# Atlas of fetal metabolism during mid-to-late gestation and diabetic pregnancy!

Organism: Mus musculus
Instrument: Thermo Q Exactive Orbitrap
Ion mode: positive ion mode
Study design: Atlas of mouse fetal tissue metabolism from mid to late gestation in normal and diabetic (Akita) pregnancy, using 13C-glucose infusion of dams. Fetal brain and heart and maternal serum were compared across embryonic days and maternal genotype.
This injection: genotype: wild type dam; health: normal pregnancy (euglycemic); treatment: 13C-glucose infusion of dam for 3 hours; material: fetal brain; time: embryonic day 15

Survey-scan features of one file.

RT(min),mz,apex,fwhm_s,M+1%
4.08,168.123,1.7e4,39,-
4.08,169.133,1.6e4,93,-
4.08,171.100,1.5e4,48,-
4.08,478.253,1.4e4,13,-
4.08,225.123,1.4e4,51,-
4.08,306.180,1.1e4,35,-
4.14,166.080,1.9e5,32,-
4.14,166.112,1.8e5,19,-
4.14,212.086,8.6e4,61,-
4.14,184.118,8.2e4,29,-
4.14,245.076,6.6e4,29,-
4.14,478.146,6.4e4,35,-
4.14,302.159,5.0e4,16,-
4.14,242.158,4.9e4,105,-
4.14,227.139,4.5e4,39,-
4.14,115.059,2.8e4,38,-
4.14,247.092,2.7e4,26,-
4.14,116.062,2.2e4,35,-
4.14,158.096,2.2e4,42,-
4.14,257.084,1.8e4,16,-
4.14,252.090,1.2e4,26,-
4.19,166.030,2.1e5,13,12
4.19,413.123,9.7e4,45,-
4.19,258.081,6.3e4,26,-
4.19,159.062,4.0e4,22,-
4.19,189.073,3.7e4,26,-
4.19,269.074,3.2e4,29,-
4.19,352.123,2.7e4,32,-
4.19,330.059,2.1e4,32,-
4.19,329.084,1.8e4,29,-
4.24,119.070,1.2e5,26,-
4.24,252.124,5.9e4,22,-
4.24,250.104,3.7e4,32,-
4.24,101.060,3.6e4,22,-
4.24,254.140,3.5e4,16,-
4.24,200.128,2.5e4,67,-
4.24,298.166,2.3e4,16,-
4.24,251.128,1.7e4,13,-
4.29,148.097,9.6e4,32,-
4.29,129.102,4.4e4,16,-
4.29,255.134,2.8e4,19,-
4.29,253.129,2.1e4,32,-
4.29,137.037,1.9e4,16,-
4.29,394.188,1.7e4,77,-
4.35,158.081,9.9e4,36,-
4.35,137.028,8.2e4,19,-
4.35,137.003,7.6e4,23,-
4.35,204.043,6.2e4,9,-
4.35,176.092,4.9e4,128,-
4.35,137.087,4.6e4,26,-
4.35,154.072,4.3e4,19,-
4.35,297.180,2.9e4,29,-
4.35,438.196,2.7e4,16,-
4.35,362.120,2.4e4,13,-
4.35,351.212,2.3e4,42,-
4.35,208.098,2.2e4,13,-
4.35,164.037,2.2e4,26,-
4.35,186.221,2.2e4,58,-
4.35,299.126,1.7e4,19,-
4.40,212.112,1.6e5,19,-
4.40,132.095,1.5e5,45,-
4.40,138.043,1.2e5,26,-
4.40,268.175,8.9e4,16,-
4.40,231.108,7.0e4,29,-
4.40,212.179,6.6e4,16,-
4.40,273.084,4.2e4,26,-
4.40,350.144,4.0e4,19,-
4.40,298.185,3.8e4,19,-
4.40,293.170,3.0e4,19,-
4.40,232.129,2.6e4,36,-
4.40,438.164,2.4e4,35,-
4.40,180.086,2.2e4,16,-
4.40,144.147,2.1e4,26,-
4.40,194.048,1.7e4,26,-
4.40,201.123,1.6e4,39,-
4.46,193.095,1.2e5,80,-
4.46,326.180,7.6e4,23,-
4.46,137.065,6.9e4,26,-
4.46,173.128,5.4e4,45,-
4.46,263.196,4.8e4,35,-
4.46,136.076,4.7e4,32,-
4.46,601.333,4.5e4,48,42
4.46,258.094,3.9e4,26,-
4.46,233.113,3.4e4,45,-
4.46,275.159,2.6e4,23,-
4.46,233.042,2.2e4,32,-
4.51,231.074,1.9e5,29,-
4.51,175.001,1.5e5,32,-
4.51,192.065,1.4e5,26,-
4.51,204.087,1.3e5,29,-
4.51,345.130,1.2e5,23,23
4.51,295.066,1.0e5,23,-
4.51,206.161,8.9e4,26,-
4.51,200.176,7.8e4,20,-
4.51,197.113,5.9e4,13,-
4.51,164.092,5.8e4,85,-
4.51,307.151,5.7e4,36,-
4.51,197.078,4.9e4,23,-
4.51,269.137,4.8e4,29,-
4.51,399.018,3.8e4,29,-
4.51,144.121,3.7e4,26,-
4.51,144.056,3.5e4,32,-
4.51,364.136,2.4e4,26,-
4.51,117.139,2.0e4,16,-
4.51,268.023,1.9e4,13,-
4.51,180.102,1.9e4,90,-
4.51,271.139,1.4e4,26,-
4.56,204.131,1.5e5,32,-
4.56,76.076,1.3e5,29,-
4.56,204.136,9.0e4,36,-
4.56,204.080,7.5e4,20,-
4.56,204.142,6.8e4,23,-
4.56,420.179,5.6e4,23,-
4.56,267.133,5.2e4,32,-
4.56,205.157,5.2e4,32,-
4.56,204.098,4.7e4,29,-
4.56,168.077,4.2e4,26,-
4.56,102.092,3.2e4,125,-
4.56,321.041,2.8e4,29,-
4.56,409.068,2.8e4,23,-
4.56,171.053,1.6e4,55,-
4.62,132.081,1.4e5,23,-
4.62,205.121,1.2e5,26,-
4.62,85.028,1.1e5,29,-
4.62,198.087,1.1e5,26,-
4.62,165.086,9.0e4,26,-
4.62,206.098,7.7e4,29,-
4.62,145.049,7.3e4,32,-
4.62,206.140,6.8e4,29,-
4.62,122.069,6.5e4,26,-
4.62,206.137,5.0e4,20,-
4.62,307.093,4.9e4,23,-
4.62,184.058,4.6e4,23,-
4.62,210.079,4.4e4,42,-
4.62,416.205,4.3e4,16,-
4.62,175.999,3.7e4,23,-
4.62,206.089,2.9e4,19,-
4.62,197.981,2.6e4,26,-
4.62,115.123,2.3e4,99,-
4.62,325.178,2.1e4,36,-
4.62,427.181,1.7e4,16,-
4.67,222.107,2.0e5,36,20
4.67,132.144,1.9e5,35,12
4.67,350.191,1.7e5,26,26
4.67,102.067,8.3e4,26,-
4.67,244.089,8.1e4,29,-
4.67,204.161,7.9e4,35,-
4.67,132.094,6.3e4,39,-
4.67,353.201,6.1e4,29,-
4.67,121.037,5.1e4,19,-
4.67,121.087,4.6e4,26,-
4.67,176.066,4.5e4,32,-
4.67,257.053,4.5e4,29,-
4.67,204.102,4.3e4,32,-
4.67,161.092,4.0e4,26,-
4.67,322.160,3.3e4,32,-
4.67,212.058,3.2e4,16,-
4.67,201.196,2.8e4,19,-
4.67,285.111,2.6e4,13,-
4.67,91.286,2.4e4,23,-
4.67,147.056,1.8e4,26,-
4.67,184.061,1.8e4,44,-
4.72,118.122,1.6e5,22,-
4.72,119.083,1.3e5,10,-
4.72,202.119,1.2e5,32,-
4.72,133.108,9.0e4,48,-
4.72,186.112,7.4e4,35,-
4.72,514.312,6.0e4,32,-
4.72,204.144,5.6e4,36,-
4.72,413.140,5.1e4,32,-
4.72,190.082,4.6e4,32,-
4.72,152.070,3.3e4,29,-
4.72,133.089,2.7e4,26,-
4.72,207.126,2.0e4,26,-
4.72,231.143,1.9e4,112,-
4.72,189.123,1.8e4,26,-
4.72,304.247,1.6e4,23,-
4.72,325.143,1.6e4,67,-
4.78,132.106,1.6e5,36,-
4.78,133.099,1.6e5,42,-
4.78,204.198,1.4e5,42,-
4.78,132.082,1.3e5,29,-
4.78,132.108,9.6e4,54,-
4.78,134.109,8.8e4,42,-
4.78,204.165,8.2e4,26,-
4.78,132.109,6.3e4,61,-
4.78,204.138,5.8e4,39,-
4.78,371.236,4.7e4,48,-
4.78,444.269,3.1e4,42,-
4.78,302.207,2.6e4,39,-
4.83,119.083,2.0e5,22,-
4.83,118.078,1.8e5,16,-
4.83,204.151,1.2e5,39,-
4.83,187.107,9.8e4,31,-
4.83,118.093,9.6e4,28,-
4.83,132.092,9.2e4,29,-
4.83,392.147,7.0e4,25,-
4.83,235.165,6.8e4,25,-
4.83,204.104,6.8e4,16,-
4.83,150.076,6.7e4,28,-
4.83,132.114,5.5e4,35,-
4.83,132.125,5.0e4,26,-
4.83,400.182,4.9e4,25,-
4.83,204.147,3.7e4,32,-
4.83,321.201,2.6e4,13,-
4.83,248.124,1.5e4,16,-
4.83,86.088,1.4e4,32,-
4.88,130.050,1.8e5,45,14
4.88,150.064,1.8e5,25,-
4.88,150.051,1.7e5,13,-
4.88,291.069,1.4e5,25,12
4.88,150.011,1.3e5,19,-
4.88,150.063,1.2e5,32,-
4.88,211.069,1.2e5,25,-
4.88,320.181,1.2e5,22,-
4.88,172.040,7.6e4,19,-
4.88,388.189,7.1e4,28,-
4.88,418.138,6.5e4,22,-
4.88,102.055,6.3e4,28,-
4.88,368.148,6.3e4,16,-
4.88,252.162,5.9e4,28,-
4.88,261.120,4.5e4,157,-
4.88,366.186,2.5e4,13,-
4.88,166.053,2.2e4,31,-
4.88,100.112,2.2e4,47,-
4.88,420.197,2.0e4,59,-
4.88,146.165,2.0e4,42,-
4.94,118.104,1.6e5,35,-
4.94,338.137,7.0e4,22,-
4.94,307.043,5.5e4,31,-
4.94,209.068,5.4e4,77,-
4.94,194.022,5.2e4,19,-
4.94,176.139,3.2e4,35,-
4.94,171.076,2.3e4,29,-
4.94,191.102,2.1e4,22,-
4.94,74.024,2.1e4,19,-
4.94,288.191,2.0e4,22,-
4.94,227.042,1.8e4,16,-
4.99,150.052,2.0e5,25,-
4.99,150.078,1.6e5,25,-
4.99,118.096,1.2e5,25,-
4.99,150.036,1.1e5,28,-
4.99,151.055,7.9e4,28,-
4.99,150.072,5.3e4,19,-
4.99,150.033,5.2e4,25,-
4.99,445.164,4.0e4,83,-
4.99,212.056,3.8e4,19,-
4.99,320.163,2.7e4,22,-
4.99,155.045,2.5e4,34,-
4.99,354.284,2.1e4,47,-
4.99,416.027,2.0e4,42,-
4.99,236.112,1.9e4,40,-
4.99,228.035,1.8e4,16,-
5.04,341.135,9.1e4,25,-
5.04,431.168,6.0e4,12,-
5.04,217.118,5.9e4,34,-
5.04,249.060,5.9e4,22,-
5.04,423.182,4.9e4,210,-
5.04,172.060,4.8e4,31,-
5.04,205.022,3.4e4,28,-
5.04,188.138,2.8e4,22,-
5.04,170.042,2.5e4,19,-
5.04,275.159,2.0e4,22,-
5.04,274.176,1.7e4,19,-
5.10,144.081,1.5e5,25,13
5.10,119.016,1.1e5,25,-
5.10,136.043,9.1e4,25,-
5.10,170.060,7.3e4,25,-
5.10,375.202,7.1e4,19,-
5.10,354.147,6.4e4,22,-
5.10,106.050,6.1e4,25,-
5.10,336.176,3.4e4,28,-
5.10,393.176,3.0e4,19,-
5.10,212.074,2.6e4,50,-
5.10,155.106,2.5e4,53,-
5.10,160.075,2.1e4,12,-
5.15,213.123,2.0e5,79,-
5.15,473.177,1.3e5,25,23
5.15,159.091,9.9e4,25,-
5.15,118.066,9.6e4,34,-
5.15,227.064,6.0e4,25,-
5.15,308.160,5.5e4,25,-
5.15,206.094,5.5e4,28,-
5.15,205.017,5.5e4,25,-
5.15,138.072,3.6e4,22,-
5.15,138.011,3.3e4,22,-
5.15,354.132,3.2e4,22,-
5.15,188.099,3.1e4,22,-
5.15,134.158,2.8e4,31,-
5.15,188.001,2.8e4,28,-
5.15,372.150,2.8e4,28,-
5.15,310.175,2.5e4,38,-
5.15,150.112,2.3e4,53,-
5.15,143.073,2.0e4,19,-
5.15,131.107,1.7e4,40,-
5.15,203.139,1.6e4,25,-
5.15,277.199,1.6e4,37,-
5.15,159.076,1.4e4,31,-
5.20,245.160,1.4e5,31,-
5.20,147.076,9.0e4,31,-
5.20,212.080,4.2e4,40,-
5.20,218.113,4.1e4,31,-
5.20,199.063,3.7e4,28,-
5.20,443.228,3.6e4,28,-
5.20,130.065,3.0e4,47,-
5.20,404.984,2.7e4,40,-
5.20,409.171,2.7e4,18,-
5.20,147.101,1.9e4,44,-
5.20,141.113,1.8e4,59,-
5.20,128.071,1.6e4,12,-
5.25,205.082,2.0e5,28,13
5.25,212.084,1.2e5,25,-
5.25,184.071,7.9e4,22,-
5.25,116.107,7.1e4,31,-
5.25,448.182,6.3e4,21,-
5.25,205.065,5.9e4,28,-
5.25,191.055,4.8e4,25,-
5.25,129.066,3.0e4,43,-
5.25,428.080,2.9e4,15,-
5.25,538.095,2.9e4,25,-
5.25,138.060,2.8e4,12,-
5.25,232.118,2.7e4,40,-
5.25,134.101,2.6e4,25,-
5.25,134.135,2.0e4,15,-
5.25,186.124,2.0e4,28,-
5.25,325.160,1.7e4,18,-
5.30,261.144,1.7e5,28,-
5.30,139.050,8.4e4,24,-
5.30,146.081,7.7e4,31,-
5.30,327.007,6.4e4,47,-
5.30,483.118,4.8e4,15,-
5.30,201.021,4.7e4,25,-
5.30,111.056,4.6e4,244,-
5.30,261.084,4.2e4,19,-
5.30,162.112,4.2e4,28,-
5.30,138.037,4.1e4,22,-
5.30,322.052,4.1e4,15,-
5.30,182.048,3.9e4,19,-
5.30,208.092,3.9e4,25,-
5.30,201.086,3.8e4,28,-
5.30,201.042,3.6e4,25,-
5.30,410.124,3.3e4,12,-
5.30,138.074,3.1e4,15,-
5.30,382.092,3.1e4,15,-
5.30,406.181,3.0e4,47,-
5.30,308.145,2.8e4,15,-
5.30,201.059,2.5e4,25,-
5.30,509.115,2.5e4,15,-
5.30,215.139,2.4e4,85,-
5.30,199.169,2.1e4,56,-
5.30,252.144,2.1e4,188,-
5.30,104.060,2.0e4,31,-
5.30,401.247,1.9e4,50,-
5.30,134.076,1.8e4,22,-
5.30,434.333,1.6e4,31,-
5.30,113.060,1.3e4,21,-
5.35,212.062,1.4e5,24,-
5.35,212.130,1.2e5,31,-
5.35,204.086,9.3e4,37,-
5.35,239.008,8.6e4,25,-
5.35,279.029,7.9e4,22,-
5.35,371.157,7.6e4,22,-
5.35,445.060,7.4e4,25,-
5.35,192.050,6.9e4,37,-
5.35,245.016,6.0e4,40,-
5.35,301.011,5.7e4,28,-
5.35,645.105,5.0e4,22,-
5.35,501.056,3.7e4,15,-
5.35,431.064,3.7e4,18,-
5.35,232.094,3.6e4,18,-
5.35,656.147,2.9e4,18,-
5.35,214.126,2.8e4,37,-
5.35,509.041,2.7e4,15,-
5.35,412.139,2.6e4,15,-
5.35,527.052,2.5e4,18,-
5.35,409.082,2.5e4,12,-
5.35,512.098,2.4e4,22,-
5.35,244.117,2.3e4,43,-
5.35,101.060,2.0e4,28,-
5.35,104.099,1.9e4,37,-
5.40,212.011,1.4e5,28,-
5.40,224.113,1.3e5,34,-
5.40,118.071,1.2e5,15,-
5.40,212.059,1.1e5,18,-
5.40,348.141,1.1e5,18,-
5.40,212.126,1.0e5,15,-
5.40,212.112,9.0e4,31,-
5.40,295.128,6.9e4,28,-
5.40,197.058,5.8e4,28,-
5.40,466.119,5.6e4,18,-
5.40,188.128,5.2e4,34,-
5.40,200.975,4.7e4,21,-
5.40,212.136,4.4e4,47,-
5.40,245.089,3.9e4,31,-
5.40,119.070,3.9e4,22,-
5.40,359.184,3.4e4,21,-
5.40,217.154,3.0e4,25,-
5.40,104.043,2.2e4,31,-
5.40,452.123,2.2e4,15,-
5.40,439.052,2.0e4,12,-
